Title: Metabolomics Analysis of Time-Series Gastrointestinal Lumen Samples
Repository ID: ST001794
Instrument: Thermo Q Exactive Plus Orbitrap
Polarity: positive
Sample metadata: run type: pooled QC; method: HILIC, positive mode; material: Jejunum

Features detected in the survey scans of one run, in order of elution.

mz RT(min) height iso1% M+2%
198.0979 8.56 3.3e5 - -
259.0823 8.56 2.5e5 - -
74.1082 8.56 2.5e5 - -
707.2237 8.57 8.5e5 30 -
91.2746 8.57 3.5e5 - -
74.0941 8.57 2.5e5 - -
118.0866 8.58 2.4e6 - -
233.1137 8.58 2.4e6 11 -
88.0759 8.58 2.3e6 - -
458.2524 8.58 5.3e5 - -
734.3925 8.58 4.8e5 43 -
300.1563 8.58 4.1e5 - -
318.1669 8.58 3.5e5 - -
567.2763 8.58 2.6e5 - -
527.1597 8.58 2.4e5 - -
387.2728 8.58 2.2e5 - -
575.2311 8.58 2.2e5 - -
214.0353 8.58 4.8e5 - -
366.2147 8.58 2.8e5 - -
204.0986 8.60 7.0e5 - -
101.0793 8.60 4.6e5 - -
310.1406 8.60 3.4e5 19 -
391.2360 8.60 3.0e5 - -
341.1831 8.61 1.4e6 - -
191.1032 8.61 1.0e6 10 -
213.0853 8.61 2.7e5 - -
367.7000 8.61 2.6e5 51 -
214.1449 8.61 5.2e5 - -
306.1669 8.61 4.5e5 - -
337.1116 8.62 3.8e5 - -
72.0810 8.63 1.4e6 - -
287.2450 8.63 5.3e5 - -
100.1123 8.64 6.3e5 - -
88.0759 8.65 2.5e6 - -
60.0448 8.65 6.1e5 - -
276.1198 8.65 3.3e5 - -
707.2236 8.66 5.7e5 30 -
608.2290 8.66 2.7e5 - -
678.3111 8.66 2.3e5 34 -
530.1531 8.66 2.3e5 - -
266.1243 8.67 2.2e6 15 -
72.0810 8.67 1.6e6 - -
226.1194 8.67 1.4e6 11 -
266.1120 8.67 1.3e6 - -
115.1233 8.67 1.0e6 - -
188.0358 8.67 9.8e5 - -
375.1886 8.67 4.9e5 - -
173.0926 8.67 4.7e5 - -
264.1196 8.67 3.1e5 - -
287.1182 8.67 2.7e5 - -
632.3634 8.67 2.4e5 17 -
174.1039 8.68 2.6e5 - -
267.1090 8.68 2.4e5 - -
622.2101 8.69 2.4e6 26 6
104.1072 8.69 1.1e6 - -
84.0446 8.69 9.8e5 - -
64.5262 8.69 2.3e6 - -
74.1081 8.69 2.7e5 - -
154.1344 8.69 2.4e5 - -
104.1072 8.70 2.5e6 4 -
501.2334 8.70 1.2e6 19 -
523.2146 8.70 9.6e5 21 -
184.0739 8.70 4.7e5 - -
232.1301 8.70 4.4e5 - -
316.1640 8.70 4.1e5 - -
598.2861 8.70 2.3e5 - -
296.0670 8.71 8.0e5 - -
125.0002 8.71 5.5e5 - -
101.0713 8.71 4.5e5 - -
284.1075 8.71 2.4e5 - -
148.0740 8.72 3.1e5 - -
448.1442 8.72 2.5e5 - -
151.1020 8.73 1.2e6 - -
89.0760 8.73 6.4e5 - -
88.0698 8.73 6.1e5 - -
221.0192 8.73 3.3e5 - -
74.0850 8.73 2.4e5 - -
87.0635 8.73 2.4e5 - -
144.1388 8.73 2.3e5 - -
174.0903 8.73 1.9e6 - -
134.0753 8.73 8.9e5 - -
591.3519 8.73 3.5e5 42 -
545.2941 8.73 3.0e5 - -
315.1282 8.73 2.6e5 - -
74.0942 8.73 2.3e5 - -
118.0654 8.74 2.2e6 - -
204.0986 8.74 4.8e5 - -
263.1068 8.74 3.7e5 - -
567.2762 8.74 3.6e5 - -
511.1758 8.74 3.3e5 - -
151.0482 8.74 3.2e5 - -
320.1597 8.74 2.6e5 - -
303.1462 8.74 2.5e5 - -
274.1404 8.74 2.4e5 - -
359.1934 8.75 4.8e5 - -
77.0388 8.76 1.6e6 - -
214.0320 8.76 6.3e5 - -
191.0409 8.76 3.0e5 - -
225.0855 8.76 2.9e5 - -
139.1234 8.76 2.5e6 - -
88.0759 8.76 2.4e6 - -
381.1756 8.76 6.1e5 16 -
337.1115 8.76 5.3e5 - -
296.1249 8.76 4.7e5 23 -
468.2079 8.77 2.7e5 - -
318.1070 8.77 2.3e5 - -
439.1834 8.78 3.4e5 - -
88.0395 8.78 3.3e5 - -
264.1196 8.78 2.8e5 - -
118.0865 8.79 2.3e6 - -
227.1033 8.79 1.9e6 12 -
252.0962 8.79 1.8e6 9 -
72.0810 8.79 1.7e6 - -
230.1143 8.79 1.6e6 - -
385.2568 8.79 6.7e5 21 -
100.1123 8.79 6.4e5 - -
245.1140 8.79 6.0e5 - -
91.0584 8.79 3.1e5 - -
342.1571 8.79 2.5e5 - -
74.0850 8.79 2.3e5 - -
60.0448 8.79 8.3e5 - -
83.0606 8.79 7.9e5 - -
63.0635 8.79 7.0e5 - -
448.1673 8.79 4.7e5 23 -
261.0589 8.79 4.5e5 - -
451.1862 8.79 4.2e5 - -
335.0958 8.79 2.6e5 - -
234.1094 8.79 2.4e5 - -
88.0759 8.80 2.5e6 - -
191.1032 8.80 1.2e6 9 -
357.2506 8.80 6.6e5 17 -
306.1668 8.80 4.1e5 - -
74.1083 8.80 2.3e5 - -
213.0854 8.80 2.2e5 - -
322.1883 8.81 9.9e5 18 -
334.1441 8.81 2.6e5 - -
72.0810 8.82 1.6e6 - -
293.0852 8.82 3.9e5 - -
397.1707 8.82 3.9e5 - -
375.1886 8.82 2.8e5 - -
119.0688 8.82 2.5e5 - -
305.1353 8.82 2.2e5 - -
118.0868 8.83 1.9e6 - -
77.0387 8.83 1.6e6 - -
133.0611 8.83 1.6e6 - -
333.1778 8.83 4.8e5 23 -
355.1599 8.83 3.7e5 - -
359.2412 8.83 3.1e5 - -
270.1653 8.83 2.3e5 - -
75.1001 8.84 1.2e6 - -
214.1488 8.84 5.9e5 - -
389.2039 8.84 2.8e5 - -
411.1863 8.84 2.4e5 - -
237.0911 8.85 5.8e5 - -
72.0810 8.86 1.6e6 - -
475.1784 8.86 9.3e5 21 -
87.0555 8.86 4.6e5 - -
462.2209 8.86 3.0e5 - -
155.0431 8.87 1.9e6 4 -
136.0801 8.87 1.6e6 - -
707.2238 8.87 1.4e6 27 11
331.2350 8.87 8.6e5 17 -
297.1178 8.87 7.8e5 12 -
397.2206 8.87 6.7e5 16 -
158.0620 8.87 5.6e5 - -
359.2663 8.87 3.8e5 - -
275.1358 8.87 3.8e5 - -
116.0346 8.87 2.7e5 - -
478.1973 8.87 2.6e5 - -
340.1988 8.87 2.5e5 - -
122.0968 8.87 8.7e5 - -
286.1406 8.87 7.3e5 15 -
89.0759 8.87 3.0e5 - -
406.1330 8.87 2.9e5 - -
107.0867 8.87 2.7e5 - -
102.1280 8.88 2.3e6 - -
294.1822 8.88 1.7e6 16 -
240.0963 8.88 1.4e6 - -
135.0816 8.88 1.2e6 8 -
87.0635 8.88 1.1e6 - -
493.1970 8.88 1.0e6 21 -
436.7466 8.88 7.8e5 47 -
152.0831 8.88 7.8e5 - -
162.0766 8.88 6.9e5 - -
490.1781 8.88 6.7e5 22 -
86.0572 8.88 6.3e5 - -
105.0741 8.88 6.1e5 - -
495.2100 8.88 5.2e5 - -
88.0698 8.88 4.5e5 - -
649.1972 8.88 4.4e5 28 -
102.0553 8.88 4.2e5 - -
290.1356 8.88 3.7e5 - -
497.1609 8.88 3.6e5 - -
582.2130 8.88 3.5e5 - -
346.1620 8.88 3.4e5 - -
872.4862 8.88 2.6e5 45 -
214.1515 8.88 2.6e5 - -
133.0690 8.89 2.0e6 8 7
201.0876 8.89 1.7e6 9 -
84.0446 8.89 1.7e6 6 -
200.1036 8.89 1.6e6 7 -
150.0735 8.89 6.1e5 - -
398.2046 8.89 3.8e5 35 -
594.2875 8.89 2.2e5 - -
276.1199 8.90 2.5e6 10 2
118.0654 8.90 2.4e6 - -
304.1513 8.90 8.9e5 15 -
144.9826 8.90 8.2e5 - -
333.1931 8.90 3.4e5 - -
509.1492 8.90 2.6e5 - -
286.0930 8.91 1.8e6 13 -
124.0397 8.91 3.4e5 - -
456.2943 8.91 8.8e5 27 -
326.1833 8.91 4.9e5 19 -
583.1971 8.91 3.0e5 - -
335.0959 8.91 2.5e5 - -
219.0982 8.92 1.9e6 8 -
241.0802 8.92 7.2e5 - -
70.0654 8.93 3.2e5 - -
368.1554 8.93 2.5e5 - -
102.1281 8.94 2.0e6 - -
221.1139 8.94 9.3e5 12 -
260.1251 8.94 6.3e5 13 -
243.0961 8.94 2.7e5 - -
198.0856 8.94 1.7e6 - -
199.0695 8.94 1.5e6 10 -
159.0769 8.94 1.3e6 - -
214.1452 8.94 4.9e5 - -
359.2413 8.94 4.7e5 17 -
251.1125 8.94 3.1e5 - -
88.0759 8.95 2.4e6 - -
269.1617 8.95 1.9e6 15 -
203.0531 8.95 2.7e5 - -
102.1280 8.96 2.0e6 - -
72.0810 8.96 1.8e6 - -
85.0286 8.96 5.5e5 - -
97.0287 8.96 3.7e5 - -
226.0803 8.96 2.9e5 - -
555.2422 8.96 2.7e5 20 -
188.1763 8.97 1.9e6 12 -
127.0392 8.97 6.5e5 - -
519.2048 8.97 4.9e5 - -
580.1631 8.97 2.4e5 - -
216.0638 8.98 1.3e6 - -
230.1144 8.98 6.5e5 - -
558.1809 8.98 3.1e5 - -
345.1779 8.98 5.4e5 - -
264.1199 8.98 3.7e5 - -
284.1364 8.98 3.3e5 - -
708.2271 8.99 2.3e6 37 6
401.1778 8.99 9.3e5 17 -
493.1970 8.99 8.9e5 23 -
561.2155 8.99 8.1e5 25 -
490.1779 8.99 7.6e5 21 -
546.2157 8.99 6.2e5 - -
475.1784 8.99 5.2e5 25 -
331.2350 8.99 3.9e5 - -
333.1933 8.99 3.2e5 - -
307.1033 8.99 3.1e5 - -
181.0711 8.99 2.4e5 - -
568.1979 8.99 2.3e5 - -
91.0392 9.00 1.2e6 - -
397.2204 9.00 6.1e5 18 -
495.2097 9.00 4.0e5 15 -
448.2569 9.00 2.2e5 - -
387.1620 9.01 1.2e6 - -
217.1552 9.01 7.5e5 9 -
294.1822 9.01 6.0e5 - -
319.1622 9.01 2.9e5 - -
354.2146 9.01 2.8e5 - -
289.0928 9.01 2.8e5 - -
302.1354 9.01 2.5e5 - -
301.1515 9.02 1.0e6 - -
555.2903 9.02 6.0e5 28 -
97.0435 9.02 3.7e5 - -
91.2746 9.02 2.9e5 - -
78.5785 9.02 2.5e5 - -
72.0810 9.02 1.9e6 - -
381.0805 9.02 6.8e5 - -
74.0982 9.02 4.4e5 - -
600.3738 9.02 3.2e5 - -
317.2193 9.02 2.7e5 - -
340.1988 9.05 3.7e5 - -
102.1280 9.06 2.0e6 - -
91.0392 9.06 1.9e6 - -
116.1073 9.06 1.0e6 - -
73.0287 9.06 2.5e5 - -
685.2416 9.06 1.3e6 28 9
372.1888 9.06 1.2e6 18 -
390.1872 9.06 1.1e6 14 -
204.0873 9.06 1.0e6 - -
99.0443 9.06 5.6e5 - -
81.0337 9.06 4.6e5 - -
90.0358 9.06 2.5e5 - -
489.1939 9.06 2.2e5 - -
237.0911 9.07 1.9e6 9 -
260.1978 9.07 1.4e6 16 -
109.0287 9.07 1.1e6 5 -
342.1404 9.07 6.7e5 - -
61.0288 9.07 5.5e5 - -
69.0338 9.07 5.2e5 - -
650.8560 9.07 4.9e5 90 -
455.2262 9.07 4.6e5 21 -
252.1083 9.07 4.4e5 - -
115.0393 9.07 3.6e5 - -
371.2412 9.07 2.5e5 - -
234.0981 9.07 2.4e5 - -
91.0392 9.08 1.9e6 - -
702.2684 9.08 1.2e6 34 10
428.2152 9.08 7.8e5 23 -
180.0872 9.08 6.2e5 - -
326.1832 9.08 5.7e5 - -
345.2254 9.08 5.4e5 27 -
214.1450 9.08 5.1e5 - -
547.1995 9.08 4.7e5 - -
131.1295 9.08 4.2e5 - -
454.3035 9.08 4.0e5 - -
205.0826 9.08 4.0e5 - -
373.1731 9.08 3.8e5 - -
77.0387 9.09 1.5e6 - -
519.2046 9.09 1.1e6 - -
122.0968 9.09 8.6e5 - -
114.0917 9.09 6.3e5 - -
406.1831 9.09 4.4e5 - -
153.1027 9.09 4.0e5 - -
667.2311 9.09 3.5e5 - -
607.3214 9.09 3.1e5 59 -
478.1782 9.09 2.6e5 25 -
159.0769 9.09 2.6e5 - -
522.2042 9.09 4.3e5 21 -
334.1616 9.09 2.6e5 - -
586.3575 9.10 5.0e5 27 -
146.9808 9.10 4.1e5 - -
214.1093 9.10 2.7e5 - -
195.1232 9.10 2.4e5 - -
75.1000 9.11 1.3e6 - -
275.1358 9.11 7.6e5 - -
581.3058 9.11 5.6e5 26 -
297.1178 9.12 3.9e5 - -
569.3240 9.13 6.8e5 60 -
358.1731 9.13 5.6e5 - -
293.6823 9.13 2.8e5 - -
133.0611 9.13 2.4e5 - -
102.1280 9.13 2.0e6 - -
356.1939 9.13 3.4e5 - -
139.1234 9.14 2.0e6 - -
77.0388 9.14 1.5e6 7 -
90.0916 9.14 7.7e5 - -
249.1088 9.14 6.2e5 8 -
497.1981 9.14 5.5e5 - -
214.1447 9.14 4.5e5 - -
475.2161 9.14 4.2e5 - -
214.0712 9.14 2.7e5 - -
223.0755 9.15 6.2e5 - -
343.2353 9.15 2.7e5 - -
177.0875 9.16 9.0e5 9 -
390.1986 9.17 4.2e5 - -
248.1249 9.17 1.7e6 11 -
218.1142 9.17 1.6e6 9 -
240.0963 9.17 4.4e5 - -
291.0695 9.17 3.7e5 - -
183.0868 9.17 3.2e5 - -
367.1223 9.18 2.5e6 14 -
358.1620 9.18 1.2e6 14 -
267.1019 9.18 4.0e5 - -
317.2193 9.18 2.9e5 - -
260.1978 9.19 1.9e6 15 -
114.0917 9.19 6.3e5 - -
484.2530 9.19 5.4e5 - -
306.1605 9.19 2.7e5 - -
86.0966 9.20 1.7e6 - -
103.1233 9.20 8.6e5 - -
509.1492 9.20 7.7e5 21 -
72.0810 9.21 1.8e6 - -
326.1456 9.21 3.2e5 - -
333.1415 9.21 2.3e5 - -
276.1198 9.22 5.4e5 - -
214.1500 9.22 5.3e5 - -
226.0805 9.23 1.8e6 11 -
115.1233 9.23 9.0e5 - -
86.0967 9.23 8.8e5 - -
186.0880 9.23 6.8e5 - -
206.1527 9.23 5.3e5 34 -
568.1979 9.23 4.4e5 - -
249.1089 9.24 9.1e5 14 -
187.0719 9.24 7.9e5 9 -
231.0991 9.24 4.3e5 - -
203.1396 9.24 3.2e5 - -
229.0805 9.24 2.7e5 - -
77.0388 9.25 1.7e6 8 -
205.0827 9.25 1.0e6 8 -
278.1543 9.25 4.6e5 22 -
227.0647 9.25 2.6e5 - -
301.1517 9.25 2.4e5 - -
372.1889 9.26 1.6e6 17 -
207.0982 9.26 1.2e6 9 -
394.1709 9.26 6.4e5 17 -
571.3219 9.26 5.2e5 30 -
134.1179 9.26 4.6e5 - -
286.1647 9.26 2.6e5 - -
